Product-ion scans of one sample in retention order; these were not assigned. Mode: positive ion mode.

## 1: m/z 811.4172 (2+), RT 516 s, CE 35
ProductMz = 1221.583 1165.546 1164.522 788.127 737.529 736.609 722.648 680.585 679.915 666.117
abundance = 6 8 15 16 12 100 12 26 26 12

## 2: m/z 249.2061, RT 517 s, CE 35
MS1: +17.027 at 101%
ProductMz = 230.934 220.878 205.123 203.060 174.989 173.053 117.102 114.982 101.034
abundance = 14 2 3 2 10 100 12 33 7

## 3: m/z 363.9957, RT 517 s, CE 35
ProductMz = 346.138 322.824 319.893 318.160 305.905 273.908 247.066 229.904 217.165 152.181
abundance = 100 21 74 45 19 64 17 29 67 38

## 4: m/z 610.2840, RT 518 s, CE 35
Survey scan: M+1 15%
ProductMz = 578.388 577.322 449.290 448.164 436.280 398.227 397.248 368.209 365.263 195.112
abundance = 10 23 23 100 11 26 91 10 10 16

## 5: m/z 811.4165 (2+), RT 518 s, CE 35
ProductMz = 1165.536 1164.542 788.608 787.884 737.495 736.609 722.664 681.025 680.136 666.067
abundance = 11 16 13 8 18 100 13 8 46 13

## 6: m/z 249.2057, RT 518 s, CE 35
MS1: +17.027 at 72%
ProductMz = 231.110 205.148 202.918 175.079 173.069 117.088
abundance = 16 3 2 9 100 14

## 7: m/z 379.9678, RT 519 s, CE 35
ProductMz = 336.027 311.965 311.080 309.926
abundance = 28 100 30 9

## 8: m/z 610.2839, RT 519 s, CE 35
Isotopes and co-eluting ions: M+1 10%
ProductMz = 578.242 577.291 449.242 448.238 436.217 398.318 397.220 368.110 365.224 195.179
abundance = 12 25 33 97 15 31 100 12 11 13

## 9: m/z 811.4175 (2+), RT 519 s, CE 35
ProductMz = 1165.542 1164.561 1065.480 788.594 787.872 737.523 736.591 722.426 681.086 680.128
abundance = 10 16 8 12 10 19 100 8 8 49

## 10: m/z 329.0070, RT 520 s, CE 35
ProductMz = 311.158 310.359 287.983 286.075 285.009 282.846 268.947 253.029 250.985 175.086
abundance = 50 23 52 23 34 30 19 100 32 21

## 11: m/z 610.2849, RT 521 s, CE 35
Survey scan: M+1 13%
ProductMz = 577.229 449.241 448.231 436.111 398.253 397.293 368.200 365.253 236.181 195.129
abundance = 24 27 100 14 24 94 11 12 8 14

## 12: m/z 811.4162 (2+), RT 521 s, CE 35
ProductMz = 1165.590 1164.611 793.614 788.055 737.552 736.635 722.686 681.065 680.065 666.099
abundance = 10 18 9 18 16 100 13 9 43 14

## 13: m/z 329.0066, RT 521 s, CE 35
ProductMz = 311.079 300.916 287.898 285.065 283.045 269.025 252.971 250.966 239.062 186.982
abundance = 53 26 90 68 64 31 100 48 42 42

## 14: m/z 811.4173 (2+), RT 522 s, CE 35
ProductMz = 1165.533 1164.532 788.546 787.824 737.394 736.592 722.495 680.875 680.079 666.077
abundance = 14 17 14 11 19 100 15 10 57 15

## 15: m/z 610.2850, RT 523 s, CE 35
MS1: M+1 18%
ProductMz = 578.294 577.278 449.198 448.184 436.131 398.320 397.236 368.289 365.245 195.140
abundance = 13 23 38 100 14 39 96 10 12 13

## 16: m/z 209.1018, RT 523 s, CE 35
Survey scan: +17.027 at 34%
ProductMz = 195.100 192.974 191.006 181.165 177.164 165.081 163.043 153.101 150.176 149.187
abundance = 8 100 47 14 9 5 5 5 5 5

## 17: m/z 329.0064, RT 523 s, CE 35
ProductMz = 311.039 310.137 301.043 287.977 286.082 285.064 283.187 268.975 253.050 251.110
abundance = 49 25 19 57 15 50 26 24 100 72

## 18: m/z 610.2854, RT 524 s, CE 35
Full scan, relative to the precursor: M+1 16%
ProductMz = 578.259 577.237 449.300 448.194 436.182 398.279 397.257 368.180 365.215 195.144
abundance = 9 23 25 98 13 26 100 12 13 14

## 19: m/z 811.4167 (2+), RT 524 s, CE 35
ProductMz = 1165.479 1164.525 793.528 788.122 737.032 736.364 722.610 680.518 679.841 666.010
abundance = 17 29 13 35 95 100 21 48 44 21

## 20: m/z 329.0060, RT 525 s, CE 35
ProductMz = 311.040 288.057 287.141 286.130 284.893 283.180 268.973 267.000 252.951 250.977
abundance = 100 88 37 85 50 77 44 43 89 78

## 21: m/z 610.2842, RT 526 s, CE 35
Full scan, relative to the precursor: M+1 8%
ProductMz = 578.238 577.263 449.196 448.195 436.134 398.300 397.247 368.184 365.201 195.168
abundance = 9 20 32 100 12 32 89 12 10 12

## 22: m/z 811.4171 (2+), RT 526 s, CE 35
ProductMz = 1165.518 1164.540 793.663 788.082 737.639 736.565 722.653 681.082 680.100 666.163
abundance = 12 15 9 16 25 100 14 9 54 11

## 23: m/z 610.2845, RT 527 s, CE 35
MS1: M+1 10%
ProductMz = 578.347 577.263 449.203 448.211 436.178 398.272 397.294 368.148 365.256 195.055
abundance = 10 26 25 98 14 26 100 11 11 15

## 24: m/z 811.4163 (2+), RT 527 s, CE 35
ProductMz = 1165.520 1164.548 793.262 788.608 737.557 736.602 722.584 680.558 679.865 666.015
abundance = 12 15 8 13 21 100 11 26 30 15

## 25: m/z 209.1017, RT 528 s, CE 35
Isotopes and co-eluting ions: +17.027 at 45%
ProductMz = 199.813 195.141 192.946 191.011 181.122 177.120 165.210 163.009 153.115 150.142
abundance = 5 8 100 76 15 6 5 9 8 8

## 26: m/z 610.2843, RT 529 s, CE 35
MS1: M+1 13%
ProductMz = 578.293 577.258 449.238 448.176 436.127 398.258 397.231 368.144 365.229 195.126
abundance = 10 22 24 98 14 26 100 12 13 17

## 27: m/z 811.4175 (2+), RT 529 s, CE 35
ProductMz = 1165.601 1164.532 793.270 788.102 737.525 736.581 722.633 681.033 680.073 666.027
abundance = 9 16 7 19 21 100 14 11 47 12

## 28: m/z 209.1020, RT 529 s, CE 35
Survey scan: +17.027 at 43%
ProductMz = 195.176 193.029 192.171 191.035 181.202 180.218 177.108 165.088 153.194 149.090
abundance = 6 100 7 61 12 6 6 6 9 4

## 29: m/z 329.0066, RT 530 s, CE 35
ProductMz = 311.154 310.315 288.030 286.017 285.131 283.002 268.996 252.899 251.044 238.934
abundance = 52 30 83 41 59 53 37 100 74 33

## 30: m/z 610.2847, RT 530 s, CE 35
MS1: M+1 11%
ProductMz = 578.192 577.233 449.285 448.205 436.172 398.278 397.274 368.205 365.261 195.067
abundance = 9 25 22 100 11 23 100 11 12 13

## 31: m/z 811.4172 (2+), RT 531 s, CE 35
ProductMz = 1222.532 1165.574 1164.549 788.232 737.018 736.327 722.612 680.508 679.833 666.129
abundance = 10 18 22 31 100 76 18 46 34 20

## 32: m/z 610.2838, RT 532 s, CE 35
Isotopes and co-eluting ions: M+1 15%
ProductMz = 578.288 577.263 449.280 448.206 436.194 398.304 397.219 368.199 365.207 195.136
abundance = 8 20 24 100 14 25 100 11 13 15

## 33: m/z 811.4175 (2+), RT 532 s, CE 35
ProductMz = 1165.531 1164.467 788.067 737.545 736.592 722.633 681.042 680.403 679.793 666.106
abundance = 10 16 16 13 100 12 8 23 27 12

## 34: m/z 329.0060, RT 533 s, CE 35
ProductMz = 311.007 310.304 288.026 285.074 283.032 268.956 252.958 250.897 176.947 174.862
abundance = 45 22 43 35 39 30 100 42 15 16

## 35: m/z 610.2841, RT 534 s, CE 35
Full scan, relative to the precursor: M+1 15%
ProductMz = 577.250 449.200 448.181 436.093 398.370 397.288 368.218 365.242 236.133 195.167
abundance = 18 21 94 15 22 100 10 14 9 14

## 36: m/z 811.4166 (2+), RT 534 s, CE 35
ProductMz = 1165.619 1164.507 1065.485 788.135 737.089 736.352 722.634 680.890 680.094 666.095
abundance = 17 23 13 28 100 93 17 13 76 19

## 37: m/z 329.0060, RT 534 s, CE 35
ProductMz = 310.716 301.116 293.200 287.973 286.095 285.231 283.162 268.929 252.844 250.995
abundance = 34 13 15 81 34 17 40 22 100 35

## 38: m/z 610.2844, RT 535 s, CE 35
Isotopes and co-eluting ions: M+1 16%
ProductMz = 578.324 577.316 449.203 448.186 436.158 398.249 397.235 368.208 365.263 195.227
abundance = 10 20 20 100 13 25 97 10 11 13

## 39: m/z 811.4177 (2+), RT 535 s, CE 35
ProductMz = 1165.562 1164.534 793.245 788.080 737.498 736.569 722.547 681.019 680.078 666.027
abundance = 10 19 8 17 18 100 12 11 50 12

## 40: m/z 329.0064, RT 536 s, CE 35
ProductMz = 310.984 287.944 286.032 285.006 283.134 268.954 253.060 251.068 187.214 174.991
abundance = 72 62 31 35 51 36 100 45 15 33

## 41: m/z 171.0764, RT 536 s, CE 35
ProductMz = 153.038 148.120 143.096 141.059 138.987 129.155 125.062 115.054 112.969 89.074
abundance = 36 4 11 4 7 5 16 12 4 100

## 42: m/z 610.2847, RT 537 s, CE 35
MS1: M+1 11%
ProductMz = 578.215 577.276 449.202 448.188 436.161 398.282 397.258 368.200 365.222 195.105
abundance = 9 24 22 94 13 21 100 12 10 15

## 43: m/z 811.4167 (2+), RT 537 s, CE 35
ProductMz = 1165.567 1164.569 793.635 788.114 737.475 736.546 722.610 681.038 680.123 665.846
abundance = 10 16 8 18 18 100 13 7 51 7

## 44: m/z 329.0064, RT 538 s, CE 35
ProductMz = 310.985 310.239 296.967 287.875 285.164 283.169 268.921 252.910 250.933 174.970
abundance = 46 17 17 95 33 41 47 100 50 19

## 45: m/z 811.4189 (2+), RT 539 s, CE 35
ProductMz = 1165.568 1164.577 1065.460 788.126 737.544 736.593 722.895 680.509 679.808 666.074
abundance = 12 14 7 14 21 100 11 33 28 13

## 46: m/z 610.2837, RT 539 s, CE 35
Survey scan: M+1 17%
ProductMz = 578.274 577.312 449.201 448.223 436.244 398.253 397.237 368.196 365.233 195.128
abundance = 11 25 29 99 12 24 100 11 11 15

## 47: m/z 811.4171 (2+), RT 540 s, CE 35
ProductMz = 1165.517 1164.467 1065.518 788.165 737.471 736.590 722.684 680.520 679.796 666.090
abundance = 11 17 7 19 21 100 12 27 28 13

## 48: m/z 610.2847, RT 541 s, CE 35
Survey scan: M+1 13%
ProductMz = 578.269 577.308 449.289 448.199 436.186 398.309 397.219 368.128 365.230 195.131
abundance = 8 22 21 100 15 24 98 12 12 15

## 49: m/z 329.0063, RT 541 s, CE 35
ProductMz = 311.102 310.294 287.996 284.973 282.924 269.058 252.933 250.983 238.936 175.094
abundance = 70 38 71 39 51 52 100 47 22 39

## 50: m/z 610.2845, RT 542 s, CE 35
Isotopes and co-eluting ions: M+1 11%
ProductMz = 578.394 577.302 449.214 448.189 436.196 398.231 397.247 368.119 365.304 195.125
abundance = 9 22 21 94 12 23 100 11 11 13

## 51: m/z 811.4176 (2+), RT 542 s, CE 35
ProductMz = 1165.527 1164.514 788.088 736.993 736.293 722.444 681.076 680.464 679.830 666.056
abundance = 19 30 25 100 97 14 14 33 46 21

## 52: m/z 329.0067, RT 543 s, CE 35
ProductMz = 311.086 310.344 305.808 287.962 286.141 285.126 283.076 268.980 253.052 251.048
abundance = 48 62 23 79 27 50 77 37 100 79

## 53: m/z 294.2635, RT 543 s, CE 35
ProductMz = 275.973 248.997 247.959 233.077 173.220
abundance = 3 100 7 2 3

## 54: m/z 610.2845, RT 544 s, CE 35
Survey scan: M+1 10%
ProductMz = 578.277 577.247 449.224 448.177 436.158 398.238 397.248 368.213 365.227 195.034
abundance = 9 24 25 96 13 28 100 11 13 14

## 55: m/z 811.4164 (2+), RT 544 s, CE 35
ProductMz = 1165.526 1164.538 788.602 787.759 737.518 736.590 722.621 681.030 680.099 666.129
abundance = 11 16 11 9 18 100 15 10 48 16

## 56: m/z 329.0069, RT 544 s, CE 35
ProductMz = 310.765 300.746 287.984 287.351 286.168 285.007 283.099 269.105 253.014 251.054
abundance = 67 40 42 22 14 26 44 29 100 33

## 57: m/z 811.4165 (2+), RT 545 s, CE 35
ProductMz = 1165.615 1164.576 1065.521 793.553 788.201 737.041 736.374 722.647 680.056 666.062
abundance = 12 26 14 12 33 86 100 19 76 28

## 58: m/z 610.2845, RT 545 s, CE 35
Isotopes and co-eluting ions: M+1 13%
ProductMz = 578.416 577.405 449.181 448.183 436.164 398.257 397.236 368.236 365.209 195.168
abundance = 10 23 32 100 14 28 94 10 13 14

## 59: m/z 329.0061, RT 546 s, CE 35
ProductMz = 311.106 293.328 288.001 286.065 285.094 283.169 268.954 252.974 250.891 187.163
abundance = 28 14 81 19 43 25 21 100 31 16

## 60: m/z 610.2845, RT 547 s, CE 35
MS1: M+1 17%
ProductMz = 578.292 577.228 449.317 448.221 436.138 398.287 397.252 368.144 365.233 195.109
abundance = 7 25 19 100 13 25 96 11 10 14

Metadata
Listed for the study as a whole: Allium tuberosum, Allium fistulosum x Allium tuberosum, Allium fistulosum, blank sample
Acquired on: LTQ-FT (Thermo Fisher Scientific)
This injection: tissue: leaf; organism: Allium fistulosum x Allium tuberosum; cultivar: Nakamidori
Study: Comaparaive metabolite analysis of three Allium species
